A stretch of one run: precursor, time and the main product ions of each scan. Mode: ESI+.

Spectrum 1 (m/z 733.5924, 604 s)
115.0753(80)
158.9719(81)
164.1105(65)
227.9540(74)
272.1811(61)
301.1712(58)
306.1780(84)
362.9313(59)
380.3158(62)
421.2387(64)
494.5716(100)
496.2843(62)
496.5902(68)
498.8997(67)
548.6238(67)
593.8253(67)
677.8221(67)
715.4839(67)

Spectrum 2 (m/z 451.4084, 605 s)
188.9915(36)
242.9239(36)
249.0183(41)
259.0358(39)
304.8909(34)
312.1321(45)
320.8681(34)
323.2426(36)
333.2785(37)
341.2442(34)
411.8821(35)
413.2647(100)
414.2599(35)
416.2670(41)
438.8688(45)
447.2113(34)
448.3466(39)
448.4956(41)

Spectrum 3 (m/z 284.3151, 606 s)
86.1030(65)
97.9523(75)
98.0941(62)
109.1013(84)
112.8638(62)
125.1340(67)
140.1422(70)
149.1314(78)
161.0757(78)
178.2001(76)
184.2076(63)
212.0952(78)
212.8057(100)
226.0737(63)
237.2294(68)
238.2571(71)
267.2950(86)
269.3026(65)

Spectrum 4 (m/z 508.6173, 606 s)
116.1040(56)
145.1012(51)
157.0830(61)
184.8914(51)
222.0085(46)
226.9490(100)
256.2625(64)
285.3098(61)
297.0308(50)
301.1393(48)
310.3799(57)
340.7660(56)
373.7161(56)
406.2033(73)
439.1557(64)
492.5519(56)
506.3198(64)
506.5233(49)

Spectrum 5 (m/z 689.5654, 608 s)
158.9695(75)
226.9531(100)
245.1150(72)
247.1628(67)
269.1658(54)
284.8412(75)
313.2684(68)
343.1543(57)
347.8846(68)
381.9195(57)
384.3809(56)
385.3997(60)
414.2515(68)
552.8488(56)
630.5561(57)
685.4940(86)
686.5519(63)
687.3633(61)

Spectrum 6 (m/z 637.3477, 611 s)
158.9630(17)
226.9521(37)
362.9255(34)
430.9146(21)
477.2269(25)
478.2356(13)
479.2444(10)
498.8981(16)
521.2861(11)
550.2530(11)
561.2819(10)
562.2856(12)
564.2752(14)
565.2726(10)
578.2911(100)
579.2930(28)
580.2957(10)
619.2872(15)

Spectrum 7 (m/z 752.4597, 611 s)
158.9642(14)
174.9405(8)
226.9526(20)
414.2750(9)
444.8664(11)
589.4980(9)
674.4586(9)
694.3531(13)
695.3860(9)
709.2804(9)
709.3820(100)
710.3843(56)
710.9930(9)
711.3814(73)
712.3824(24)
732.5815(16)
749.5513(11)
750.5816(10)

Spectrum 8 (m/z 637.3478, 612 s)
158.9645(26)
226.9505(38)
362.9253(49)
430.9102(38)
463.2088(14)
477.2260(29)
498.8974(15)
521.2933(16)
550.2581(18)
550.2889(14)
559.2687(15)
561.2877(15)
562.2849(22)
565.2696(13)
577.2831(22)
578.2876(100)
579.2968(16)
619.2917(16)

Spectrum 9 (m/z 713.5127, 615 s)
171.1268(17)
226.9521(38)
238.9117(19)
252.8821(17)
362.9250(20)
383.2185(35)
384.2127(25)
386.8654(20)
416.3392(18)
444.7607(19)
489.3746(22)
552.4152(17)
593.4179(61)
594.4280(63)
653.4422(100)
654.4469(37)
655.6672(20)
710.4878(18)

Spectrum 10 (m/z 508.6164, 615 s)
122.8498(88)
142.9497(94)
143.0829(80)
192.1526(65)
227.1340(69)
252.8789(62)
256.2642(100)
256.2879(69)
282.2509(85)
284.2954(62)
285.3044(60)
340.3730(62)
371.1626(97)
380.7844(78)
389.1582(69)
439.1432(92)
440.1443(66)
443.3268(65)

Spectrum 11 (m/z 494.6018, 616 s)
158.9705(34)
172.1278(16)
209.1326(15)
220.9359(18)
224.9831(14)
226.9506(100)
242.2795(33)
250.0551(14)
265.1913(14)
270.3224(17)
293.1753(16)
331.2216(16)
333.3252(14)
353.0956(18)
362.9269(15)
455.3301(15)
459.2915(20)
465.8174(16)

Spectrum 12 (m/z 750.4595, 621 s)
158.9610(4)
456.1061(4)
474.3726(5)
646.4611(4)
693.3455(13)
695.3502(5)
695.4454(8)
709.3773(100)
710.3809(60)
710.4553(9)
711.3779(73)
712.3791(26)
713.3783(9)
715.4375(4)
730.4705(5)
732.5775(5)
734.5941(9)
747.8619(9)

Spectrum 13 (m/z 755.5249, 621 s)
90.9777(9)
158.9648(18)
175.1135(8)
219.0973(9)
226.9518(21)
352.9076(8)
410.3270(9)
456.9351(9)
469.3246(9)
474.3761(11)
663.4252(10)
710.3805(40)
711.3765(100)
712.3836(49)
713.3839(34)
734.5950(12)
735.5981(10)
753.5261(10)

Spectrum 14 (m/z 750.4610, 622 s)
218.1411(2)
226.9514(3)
474.3694(4)
693.3502(6)
694.3425(2)
695.3540(3)
709.3773(100)
709.4720(3)
710.3836(41)
711.3774(55)
712.3787(19)
713.3810(4)
732.5688(3)
733.5941(3)
734.5859(5)
735.5844(4)
746.8351(5)
748.5688(2)

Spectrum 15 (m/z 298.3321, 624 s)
159.9666(39)
184.8889(100)
237.0152(32)
258.2836(41)
281.1592(40)

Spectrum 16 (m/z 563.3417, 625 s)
95.0986(25)
158.9628(59)
220.9339(26)
226.9501(37)
362.9267(77)
430.9159(66)
435.2529(100)
447.2152(26)
461.2310(28)
462.2374(31)
498.8944(33)
507.2794(31)
534.2655(48)
535.2740(33)
535.3044(59)
535.8689(25)
561.2857(33)
561.3949(48)

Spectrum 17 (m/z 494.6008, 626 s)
158.9668(32)
184.8864(22)
198.0756(24)
226.9525(100)
242.2905(32)
289.2474(22)
308.8121(20)
321.1712(21)
362.9352(22)
371.1634(19)
380.3854(19)
444.3632(29)
447.1525(22)
451.7462(24)
455.0636(24)
459.2071(19)
491.2217(20)
492.5431(37)

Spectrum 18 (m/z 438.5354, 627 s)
158.9618(42)
171.1350(31)
233.0499(32)
301.1711(38)
312.1533(33)
336.9246(33)
339.2441(39)
340.3811(35)
371.1613(100)
373.1555(32)
421.3161(40)

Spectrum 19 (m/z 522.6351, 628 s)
142.9450(32)
239.0656(34)
252.8771(31)
270.3124(69)
306.8949(35)
320.8619(100)
324.1621(32)
342.7854(33)
385.1923(45)
388.8534(76)
456.8315(45)
478.4674(38)
489.3615(33)
498.5995(42)
519.3344(34)
520.4613(32)
520.5804(91)
520.8117(39)

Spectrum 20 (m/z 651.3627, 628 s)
158.9645(26)
175.9549(16)
185.8912(18)
195.0318(17)
379.9095(21)
463.2195(23)
477.2307(18)
520.5847(18)
532.7949(18)
562.2948(23)
564.2798(32)
577.2809(27)
578.2849(100)
579.2890(32)
583.8776(27)
623.6296(21)
648.4319(17)
649.2889(19)

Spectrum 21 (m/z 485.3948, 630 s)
107.0885(33)
208.0553(42)
237.8949(34)
283.3150(33)
290.7140(34)
305.1545(33)
352.7946(34)
354.1994(39)
362.9290(37)
413.2717(36)
441.2950(41)
450.2453(33)
482.2621(38)
482.3164(41)
482.5378(35)
483.2232(38)
483.5351(100)
483.7657(34)

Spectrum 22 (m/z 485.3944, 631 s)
123.1149(58)
226.9532(92)
254.2863(75)
285.9339(51)
286.3109(70)
321.1534(70)
331.2983(70)
343.1178(51)
371.1673(55)
414.1588(79)
416.7585(64)
429.8168(67)
437.1617(55)
482.3159(70)
482.5263(100)
483.2329(56)
483.2854(63)
483.5331(48)

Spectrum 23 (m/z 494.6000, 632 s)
113.1433(14)
158.9641(16)
200.0999(16)
209.2569(16)
226.9532(100)
248.0493(13)
270.3132(38)
294.9383(17)
314.0900(13)
346.0729(13)
362.9274(33)
366.2200(13)
430.9109(16)
431.8283(14)
436.4966(14)
463.2756(15)
491.7867(14)
492.3035(20)

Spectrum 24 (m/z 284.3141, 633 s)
95.0830(78)
134.0990(85)
135.1125(83)
191.2137(71)
197.1861(88)
200.9761(86)
207.7828(85)
210.8775(83)
216.9182(100)
220.2161(66)
226.2119(86)
226.8737(80)
238.8847(91)
243.8941(86)
260.8967(59)
266.2859(68)
267.2891(88)
282.1748(63)

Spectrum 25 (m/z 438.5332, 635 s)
141.1073(61)
186.2223(58)
242.2813(87)
260.1863(48)
271.1048(46)
288.9221(60)
301.2263(59)
312.1070(56)
313.0498(46)
346.7830(52)
371.1650(100)
372.1617(55)
383.3631(57)
389.0289(49)
398.2902(68)
419.3858(61)
421.8465(63)
435.0085(53)

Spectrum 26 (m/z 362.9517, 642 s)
94.9742(7)
95.8683(8)
153.0397(7)
158.9638(60)
159.9662(9)
161.0885(8)
200.8602(9)
203.1253(8)
224.8818(9)
226.9520(100)
252.8863(9)
263.1315(8)
278.8885(8)
360.2368(7)
360.3676(8)
361.1441(9)
361.1895(13)
361.2482(7)

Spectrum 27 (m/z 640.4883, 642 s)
158.9722(69)
205.1038(79)
226.9512(90)
228.0291(97)
230.0402(67)
283.2556(100)
312.0405(55)
334.8784(55)
341.3354(55)
442.8675(58)
503.2224(60)
539.5357(69)
547.3467(60)
574.3225(60)
575.1368(64)
610.3111(78)
611.4077(63)
634.9805(59)

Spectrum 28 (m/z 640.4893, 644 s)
158.9617(39)
226.9493(100)
242.9270(46)
249.1941(48)
282.2781(41)
283.2608(54)
362.9297(41)
378.4125(43)
449.2106(41)
507.1775(51)
570.3087(48)
571.4259(40)
582.4514(46)
630.4414(42)
637.9782(52)
638.4686(42)
638.5251(57)
638.9580(49)

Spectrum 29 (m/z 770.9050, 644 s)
158.9607(22)
162.9450(10)
226.9504(100)
236.1488(13)
253.1326(9)
277.2197(8)
362.9264(18)
368.2938(8)
381.3094(8)
401.2266(14)
430.9142(27)
473.0809(11)
474.4940(8)
498.9015(35)
566.8867(26)
634.8737(11)
685.5065(13)
702.8685(9)

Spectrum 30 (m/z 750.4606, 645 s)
693.3481(3)
709.3811(100)
710.3839(45)
711.3800(50)
712.3824(18)
713.3849(3)

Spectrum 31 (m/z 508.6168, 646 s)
158.9588(39)
256.2704(35)
256.3080(37)
257.2960(50)
280.2953(38)
284.3338(41)
285.3547(57)
288.9286(45)
306.8965(75)
336.2374(40)
375.8807(38)
381.3202(39)
404.2608(38)
413.2673(38)
430.9135(57)
441.1367(41)
441.2979(100)
483.9447(43)

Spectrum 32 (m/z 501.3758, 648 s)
158.9635(15)
159.9640(7)
186.0812(8)
226.9520(100)
252.8696(11)
267.9591(8)
294.9413(9)
298.9922(7)
320.8641(11)
362.9245(19)
364.9332(14)
369.2065(8)
388.8566(9)
453.9938(11)
455.3395(8)
469.2809(7)
497.8136(7)
499.3634(8)

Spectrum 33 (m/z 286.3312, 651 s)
101.1406(34)
122.0573(39)
149.1316(33)
234.2023(37)
234.8636(46)
242.8431(35)
246.1722(46)
248.1115(36)
261.8882(68)
268.3047(42)
273.2222(42)
279.8995(43)
283.7609(39)
284.1331(48)
284.2967(100)
284.3343(39)

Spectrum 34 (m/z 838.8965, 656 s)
61.9751(9)
158.9638(22)
200.9479(14)
226.9526(100)
250.8649(9)
294.9412(17)
357.1496(9)
362.9267(32)
430.9152(34)
566.8929(29)
567.8920(11)
627.3782(10)
634.8745(28)
702.8615(28)
703.9495(11)
709.4770(9)
770.8478(10)
771.4901(10)

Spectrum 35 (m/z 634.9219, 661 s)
158.9634(52)
226.9512(100)
236.1553(9)
256.2635(10)
284.2640(9)
294.9414(21)
323.1245(9)
355.2642(10)
362.8688(9)
362.9255(61)
363.9287(23)
364.9337(10)
388.8528(8)
415.2729(8)
430.9130(34)
496.9356(9)
498.9024(11)
599.3796(10)

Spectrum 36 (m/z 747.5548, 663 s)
226.9548(2)
236.1460(2)
315.0598(2)
320.8590(2)
378.8976(2)
653.3264(3)
693.3459(5)
695.3416(2)
707.2305(2)
709.3802(100)
710.3849(39)
711.3799(31)
712.3840(4)
744.8301(3)
745.8284(3)

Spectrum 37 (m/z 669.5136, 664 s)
158.9638(71)
173.1553(52)
218.1183(39)
226.9521(100)
227.9593(42)
285.1130(37)
294.9512(39)
354.3155(41)
362.9233(96)
401.9518(45)
430.9141(61)
445.3192(43)
471.8403(54)
498.8944(56)
553.3911(40)
576.3729(39)
666.7072(40)
667.7135(42)

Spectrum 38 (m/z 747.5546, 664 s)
158.9630(3)
226.9532(5)
320.8593(2)
469.2734(2)
653.3333(2)
693.3531(6)
694.3585(2)
695.3484(3)
709.3790(100)
710.3835(33)
711.3812(22)
712.3859(3)

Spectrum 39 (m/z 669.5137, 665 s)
158.9629(18)
226.9510(100)
243.1777(11)
283.2671(12)
294.9220(11)
301.7299(12)
314.1630(11)
330.2371(13)
362.9280(36)
429.4403(11)
430.9170(38)
498.8981(30)
532.8992(11)
634.8784(25)
667.4180(12)
667.4923(13)
667.5380(21)
667.9852(18)

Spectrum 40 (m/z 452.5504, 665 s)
178.9871(100)
184.8859(53)
195.0984(51)
200.8627(53)
219.8671(83)
226.2561(56)
242.2678(63)
251.1164(71)
254.2842(56)
330.3854(51)
352.9420(49)
377.3945(49)
384.2086(67)
385.2233(58)
386.1729(49)
411.2554(49)
450.2449(50)
450.3505(55)

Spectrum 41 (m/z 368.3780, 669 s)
234.0198(11)
243.0014(13)
252.8857(17)
273.1533(14)
282.2113(11)
282.3163(97)
283.3154(30)
289.1457(11)
294.8338(13)
301.1743(11)
302.9276(15)
305.1828(12)
308.3340(15)
309.3318(15)
324.3274(11)
326.3421(100)
329.2587(11)
352.3599(12)

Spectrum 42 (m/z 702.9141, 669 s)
74.0897(12)
158.9614(47)
160.9775(8)
226.9512(67)
237.1838(9)
294.9363(11)
362.9291(41)
363.9498(8)
430.9146(100)
431.9178(15)
449.3471(9)
498.9043(24)
520.4175(8)
588.7349(8)
687.4335(10)
700.0067(9)
700.4111(11)
701.3890(16)

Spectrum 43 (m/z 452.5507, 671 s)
180.9817(56)
187.0382(69)
191.0322(55)
202.2135(52)
213.0182(52)
254.2769(57)
256.2956(63)
296.1748(51)
317.9524(56)
343.1363(56)
371.1550(59)
371.1688(45)
385.1869(100)
387.1208(48)
410.4339(52)
413.3212(72)
450.2429(53)
450.3442(52)

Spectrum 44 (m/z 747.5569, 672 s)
158.9618(5)
164.9220(5)
226.9494(13)
272.7262(4)
362.9297(7)
420.8834(4)
475.3443(5)
631.4241(6)
654.3347(6)
660.8196(5)
693.3458(8)
709.3808(100)
710.3847(64)
710.7123(4)
711.3813(24)
744.8347(8)
745.4246(6)
745.8323(6)

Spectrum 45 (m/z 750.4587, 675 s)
194.1216(5)
226.9529(14)
242.9342(6)
274.9450(6)
333.0639(6)
430.9081(6)
693.3460(6)
695.3488(6)
709.3800(100)
710.3843(57)
711.3823(65)
712.3820(15)
713.3848(11)
746.8515(16)
747.5114(6)
747.8477(11)
748.5400(6)
748.8557(8)

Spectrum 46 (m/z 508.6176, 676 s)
53.9246(57)
148.1173(54)
226.9529(67)
254.2824(51)
268.3009(79)
284.2917(71)
304.8727(68)
354.3741(58)
363.7895(71)
371.1086(53)
371.1582(100)
386.2549(61)
440.1691(71)
441.3304(62)
442.2965(54)
464.5123(61)
487.2594(55)
505.3483(55)

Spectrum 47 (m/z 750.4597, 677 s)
158.9663(8)
226.9488(5)
348.1920(4)
353.9594(5)
362.9292(7)
466.4914(7)
693.3472(5)
694.3366(5)
709.3762(100)
710.3878(35)
711.3805(28)
712.3803(19)
713.3705(5)
746.8469(10)
747.7293(6)
747.8521(6)
747.9123(5)
748.8643(5)

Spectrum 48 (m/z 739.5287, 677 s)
158.9651(15)
226.9517(54)
321.1810(13)
362.9256(14)
381.2037(14)
550.8145(11)
579.4111(11)
619.4286(77)
620.4301(37)
621.4384(13)
670.4633(16)
679.4511(100)
680.4543(42)
681.4549(16)
682.4550(19)
735.4806(12)
736.5063(18)
737.4855(11)

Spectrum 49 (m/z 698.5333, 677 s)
158.9632(20)
166.8769(13)
226.9506(100)
251.0123(13)
263.1342(11)
283.2611(10)
362.9210(34)
430.9148(54)
438.1843(11)
498.8390(11)
498.8967(16)
566.8937(17)
593.3142(10)
602.8661(11)
627.2964(11)
630.4825(10)
665.3981(11)
694.8777(10)

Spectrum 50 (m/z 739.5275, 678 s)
158.9687(11)
226.9498(32)
321.1762(8)
362.9250(10)
401.9375(8)
430.9107(15)
566.8848(13)
577.4186(8)
578.4179(11)
605.9019(8)
619.4341(27)
620.4319(21)
634.8800(10)
679.4521(100)
679.5339(13)
680.4572(32)
681.5387(8)
682.4702(8)

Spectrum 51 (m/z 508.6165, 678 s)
226.9523(100)
227.1007(70)
243.2861(58)
256.2994(87)
257.3022(57)
270.3121(97)
352.7997(58)
371.1575(64)
372.9813(67)
375.2057(61)
437.2349(84)
439.1465(62)
443.3513(59)
449.4554(61)
479.4377(59)
492.5350(61)
505.3033(67)
505.4151(61)

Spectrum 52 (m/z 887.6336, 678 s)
226.9497(100)
294.9408(40)
319.2190(40)
362.7578(39)
362.9232(74)
365.1074(42)
388.8555(42)
430.9202(43)
439.5401(51)
494.5617(59)
584.3528(43)
594.8561(45)
609.2776(77)
610.2599(52)
611.2776(58)
631.3315(84)
702.8544(48)
719.8464(43)

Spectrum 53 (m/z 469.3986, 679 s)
132.9904(39)
226.9451(36)
258.2482(43)
265.9532(42)
277.2823(37)
294.9359(38)
385.1788(39)
399.8164(46)
402.6781(47)
403.2892(41)
438.7680(45)
466.3084(70)
466.5031(100)
466.5391(68)
466.8207(74)
467.0883(40)
467.3766(39)
467.5358(53)

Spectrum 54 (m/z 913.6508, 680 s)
192.1554(4)
226.9524(19)
388.8601(5)
404.9011(4)
430.9138(9)
436.8696(4)
463.4242(4)
469.3648(100)
470.3659(30)
471.3711(5)
487.7783(4)
522.5981(5)
573.7316(4)
626.9582(4)
631.3330(5)
715.8228(4)
751.5424(4)
910.6451(4)

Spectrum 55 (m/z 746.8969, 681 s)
106.9528(10)
153.0546(10)
158.9701(11)
202.9525(9)
226.9458(12)
243.9422(14)
272.9002(10)
306.9128(11)
362.9257(21)
488.8387(11)
617.4697(10)
646.4235(11)
693.3513(18)
709.3845(100)
710.3821(17)
711.3729(10)
724.8221(10)
744.8284(17)

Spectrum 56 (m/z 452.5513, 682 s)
176.8275(37)
226.2539(37)
226.9573(35)
227.9570(38)
232.1337(37)
259.0233(31)
268.8542(37)
369.1845(39)
371.1599(35)
384.2061(33)
385.1766(81)
400.9124(34)
449.3621(84)
449.4616(40)
450.2381(33)
450.3699(100)
450.5125(72)
450.7406(37)

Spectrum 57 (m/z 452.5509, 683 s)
158.8163(36)
184.8891(33)
193.9555(44)
208.1328(37)
223.0894(33)
226.9519(72)
228.2694(41)
231.7638(52)
242.2841(50)
259.0269(100)
313.1736(34)
449.2840(40)
449.3676(60)
449.4796(36)
450.1574(43)
450.3565(53)
450.3939(37)
450.4615(33)

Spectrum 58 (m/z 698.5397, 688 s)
158.9600(19)
214.1500(9)
226.9509(87)
311.2965(15)
320.8721(9)
362.9313(39)
373.3402(9)
420.8709(10)
430.9123(100)
498.9001(24)
562.8724(12)
566.8865(34)
634.8868(11)
674.9431(11)
693.1460(11)
696.0026(16)
696.5737(10)
697.0006(11)

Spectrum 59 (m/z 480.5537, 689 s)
95.0853(24)
184.9782(23)
186.1871(23)
200.2007(25)
214.8831(30)
226.9642(27)
228.2294(48)
256.2653(100)
257.2639(50)
273.0241(28)
284.2973(45)
286.3062(24)
305.9745(24)
360.2716(28)
375.3051(23)
378.0739(25)
436.4934(24)
478.5047(34)

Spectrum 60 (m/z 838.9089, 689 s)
158.9665(30)
226.9506(100)
227.9458(10)
259.1278(12)
294.9390(24)
315.0269(13)
362.9250(78)
363.1741(10)
363.9269(14)
430.9150(50)
431.9166(16)
498.8997(23)
566.8883(17)
634.5249(10)
635.8688(10)
702.8603(45)
703.8688(13)
770.8577(20)

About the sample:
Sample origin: Cyanobacteria
Acquired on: maXis
Preparation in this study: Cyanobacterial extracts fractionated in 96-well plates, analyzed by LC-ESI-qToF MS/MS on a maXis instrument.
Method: LC-ESI-qToF MS/MS, maXis
Title: Cyanobacteria
